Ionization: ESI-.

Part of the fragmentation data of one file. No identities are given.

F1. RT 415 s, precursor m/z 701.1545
701.1545 100

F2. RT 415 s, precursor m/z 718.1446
255.2330 36
256.2364 26
281.2486 100
282.2520 86
658.4095 27
718.1466 26

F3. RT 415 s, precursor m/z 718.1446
202.0788 46
255.2329 37
256.2367 26
281.2487 100
282.2521 87
718.1443 33

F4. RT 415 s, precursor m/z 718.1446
701.1547 77
718.1447 100

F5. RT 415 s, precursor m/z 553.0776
553.0778 100

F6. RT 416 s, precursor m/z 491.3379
491.3380 100

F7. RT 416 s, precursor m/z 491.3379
202.0788 36
445.3324 100
491.3415 94

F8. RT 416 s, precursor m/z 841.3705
175.0277 92
176.0355 58
420.1821 29
703.2303 100
772.3005 66

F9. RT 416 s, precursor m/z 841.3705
175.0280 100
176.0357 53
420.1828 44
686.2244 48
703.2321 83
772.3029 42

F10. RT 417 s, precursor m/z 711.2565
711.2565 100

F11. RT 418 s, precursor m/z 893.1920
893.1921 100

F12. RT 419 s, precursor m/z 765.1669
599.1243 13
765.1661 100
